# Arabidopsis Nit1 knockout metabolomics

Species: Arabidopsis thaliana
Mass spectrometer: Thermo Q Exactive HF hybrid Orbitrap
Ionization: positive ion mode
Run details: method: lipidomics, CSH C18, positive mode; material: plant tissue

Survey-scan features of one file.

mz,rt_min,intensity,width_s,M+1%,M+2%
201.164,11.67,1.1e6,2,-,-
133.101,11.67,1.0e6,3,-,-
245.227,11.67,7.8e5,6,-,-
360.826,11.67,7.8e5,4,-,-
271.242,11.67,7.4e5,4,-,-
159.117,11.67,5.3e5,6,-,-
360.837,11.68,6.3e5,6,-,-
193.196,11.68,5.7e5,6,-,-
179.180,11.68,5.6e5,3,-,-
707.672,11.69,2.5e6,5,-,-
386.378,11.69,2.5e6,3,24,-
725.777,11.69,1.2e6,5,-,-
938.870,11.69,9.9e5,6,69,-
163.148,11.69,6.4e5,3,-,-
148.120,11.69,5.9e5,5,-,-
812.581,11.71,1.5e6,4,60,-
836.823,11.72,2.3e6,3,60,28
406.794,11.72,7.0e5,3,-,-
912.855,11.73,1.4e6,3,79,-
613.572,11.73,9.7e5,2,-,-
891.794,11.73,6.4e5,3,-,-
413.802,11.73,6.2e5,3,-,-
957.842,11.73,5.3e5,3,-,-
952.886,11.74,5.7e6,4,66,29
209.081,11.74,2.0e6,3,-,-
931.826,11.74,1.5e6,3,75,25
892.798,11.74,6.4e5,3,-,-
614.575,11.74,6.4e5,3,-,-
226.952,11.74,5.8e5,10,-,-
958.845,11.74,5.3e5,3,-,-
214.102,11.76,1.1e6,4,-,-
477.447,11.76,5.5e5,5,47,-
698.661,11.77,4.3e6,4,61,14
1048.983,11.77,7.0e5,3,83,-
1041.814,11.77,5.7e5,2,66,56
244.721,11.77,1.4e6,4,17,-
1005.915,11.77,1.4e6,4,95,-
999.831,11.77,1.2e6,4,79,33
244.972,11.77,1.0e6,3,-,-
244.729,11.77,8.9e5,3,-,-
244.980,11.77,6.8e5,3,-,-
341.321,11.77,5.6e5,4,-,-
784.550,11.79,2.7e6,4,44,14
392.778,11.79,1.8e6,4,36,-
619.619,11.80,1.9e6,3,61,16
545.509,11.80,1.9e6,3,38,-
874.839,11.80,1.2e6,3,79,22
919.826,11.81,1.7e6,3,72,24
636.646,11.81,5.5e5,3,33,-
908.866,11.84,1.1e6,3,60,23
966.902,11.85,3.8e6,3,74,25
971.857,11.85,6.0e5,3,82,27
413.267,11.85,2.8e6,5,24,6
216.923,11.86,5.7e5,13,-,-
1018.933,11.87,5.4e5,3,80,-
940.886,11.88,2.1e6,4,69,30
1049.904,11.89,4.1e6,3,83,30
749.697,11.89,2.8e6,3,74,17
551.556,11.89,8.7e5,3,37,-
850.839,11.89,7.1e5,3,78,23
420.810,11.89,5.7e5,3,47,-
824.823,11.90,2.6e6,3,60,18
214.102,11.90,1.4e6,11,-,-
766.724,11.90,1.1e6,3,55,18
840.613,11.90,6.2e5,3,40,-
980.781,11.91,6.5e5,2,146,-
1127.064,11.93,3.0e6,2,90,35
131.163,11.93,2.9e6,25,-,-
406.794,11.94,6.0e5,3,-,-
369.352,11.95,1.2e6,5,-,-
812.582,11.95,7.3e5,3,53,-
951.796,11.95,5.6e5,2,89,-
784.550,11.95,8.5e5,4,47,-
392.779,11.95,8.2e5,3,30,-
698.661,11.96,5.1e6,3,52,11
914.871,11.96,3.7e6,6,72,-
864.855,11.96,2.7e6,3,62,21
985.873,11.96,1.7e6,4,76,28
1007.938,11.96,1.2e6,4,43,-
890.870,11.96,9.9e5,3,70,34
613.572,11.96,5.9e5,6,-,-
1019.787,11.97,1.5e6,2,62,-
1017.787,11.97,1.3e6,2,152,-
238.721,11.97,1.0e6,3,-,-
238.972,11.97,7.1e5,3,-,-
477.447,11.97,7.1e5,3,42,-
238.729,11.97,5.8e5,3,-,-
409.383,11.97,5.8e5,3,20,-
619.619,11.98,4.0e6,3,52,13
341.321,11.98,7.3e5,3,27,-
217.195,11.98,6.9e5,3,-,-
259.242,11.98,6.4e5,3,-,-
1006.936,11.98,1.4e6,4,-,-
921.841,11.98,1.4e6,3,69,24
1006.890,11.98,9.8e5,2,-,-
636.645,11.98,9.5e5,3,40,-
987.806,11.99,1.6e6,2,146,-
950.892,11.99,9.4e5,2,-,-
1017.289,11.99,8.5e5,2,-,-
1020.788,11.99,7.6e5,2,-,-
214.102,12.00,1.3e6,7,-,-
545.509,12.00,1.1e6,3,49,-
902.871,12.00,9.3e5,2,64,-
868.644,12.00,1.2e6,3,52,17
434.826,12.00,9.7e5,3,58,-
994.933,12.01,5.3e6,3,77,29
1020.949,12.01,2.4e6,3,79,33
904.885,12.01,1.0e6,3,62,20
749.697,12.02,5.2e6,2,58,17
1051.920,12.02,3.8e6,3,94,32
766.724,12.02,2.0e6,3,61,17
1054.299,12.02,1.8e6,2,201,-
261.736,12.02,6.6e5,2,33,-
1024.815,12.04,1.6e6,2,139,-
1024.316,12.04,7.1e5,2,-,-
1028.313,12.04,5.4e5,2,-,-
687.682,12.04,1.6e6,2,45,15
968.918,12.04,1.4e6,2,86,31
964.908,12.04,5.9e5,2,-,-
840.613,12.04,5.7e5,2,-,-
214.102,12.05,1.5e6,6,-,-
1091.309,12.05,2.8e6,2,213,-
1061.826,12.06,3.0e6,2,123,-
1061.325,12.06,1.3e6,1,-,-
397.384,12.06,8.3e5,2,-,-
852.855,12.06,8.3e5,3,-,-
853.858,12.06,7.4e5,2,-,-
1113.012,12.07,2.1e6,3,70,30
279.153,12.08,1.0e6,7,-,-
130.161,12.08,5.7e5,23,-,-
1008.949,12.08,5.6e6,3,76,31
1128.318,12.08,4.4e6,2,216,-
896.675,12.08,1.2e6,3,70,22
448.841,12.08,1.1e6,3,69,-
1098.335,12.08,6.3e5,2,-,-
125.533,12.08,5.5e5,2,-,-
1195.127,12.08,5.5e5,3,83,47
918.902,12.09,4.7e6,2,78,28
619.619,12.09,3.9e6,2,51,10
681.635,12.09,3.1e6,3,41,19
1098.835,12.09,2.2e6,2,140,-
987.889,12.09,1.5e6,3,76,-
698.661,12.09,1.2e6,3,47,-
636.645,12.09,1.1e6,3,47,-
613.572,12.09,7.4e5,3,55,-
897.842,12.10,6.7e5,2,81,-
1135.844,12.11,2.7e6,2,160,-
1135.345,12.11,1.1e6,1,-,-
129.645,12.11,1.0e6,1,-,-
129.700,12.11,9.2e5,1,-,-
129.589,12.11,8.2e5,1,-,-
868.644,12.11,8.0e5,2,67,-
129.756,12.11,7.7e5,1,-,-
434.826,12.11,6.6e5,2,60,-
150.027,12.13,5.5e6,10,-,-
1172.854,12.13,3.3e6,2,164,-
687.682,12.13,3.2e6,2,49,-
1027.920,12.13,2.9e6,2,72,30
445.368,12.13,2.0e6,3,25,-
766.724,12.13,2.0e6,2,62,-
932.917,12.13,1.9e6,2,80,-
535.431,12.13,1.6e6,3,45,16
1172.353,12.13,1.3e6,2,-,-
989.905,12.13,1.1e6,2,84,-
543.493,12.13,1.0e6,4,44,-
545.509,12.13,9.6e5,3,-,-
704.709,12.13,9.1e5,2,-,-
1176.849,12.13,8.9e5,2,-,-
930.902,12.13,8.9e5,3,55,-
958.932,12.13,8.4e5,2,95,-
546.513,12.13,6.1e5,3,-,-
255.736,12.13,6.0e5,2,-,-
395.368,12.13,5.9e5,2,-,-
909.902,12.13,5.8e5,3,46,-
217.195,12.13,5.3e5,2,-,-
214.102,12.14,1.4e6,10,-,-
1115.027,12.15,2.5e6,2,75,41
448.841,12.15,1.1e6,2,55,-
924.707,12.15,5.8e5,3,55,-
462.857,12.15,5.7e5,2,71,-
1036.980,12.16,1.7e6,2,87,30
996.950,12.16,1.5e6,2,78,27
896.675,12.16,9.6e5,2,-,-
1009.974,12.16,5.8e5,1,-,-
970.933,12.17,5.6e6,3,74,35
946.933,12.17,1.3e6,3,78,32
681.635,12.18,1.4e6,2,59,16
619.619,12.18,1.3e6,2,53,-
446.372,12.18,5.6e5,4,-,-
1077.011,12.18,2.0e6,2,95,37
397.383,12.18,9.6e5,3,39,-
1055.951,12.19,5.7e5,2,93,-
986.964,12.20,2.8e6,2,85,34
687.682,12.20,2.2e6,2,39,-
749.697,12.20,1.1e6,2,57,21
958.933,12.20,8.0e5,2,87,-
965.904,12.20,6.5e5,1,-,-
704.708,12.20,5.4e5,2,-,-
1091.028,12.21,1.9e6,2,72,41
998.965,12.23,4.3e6,3,72,28
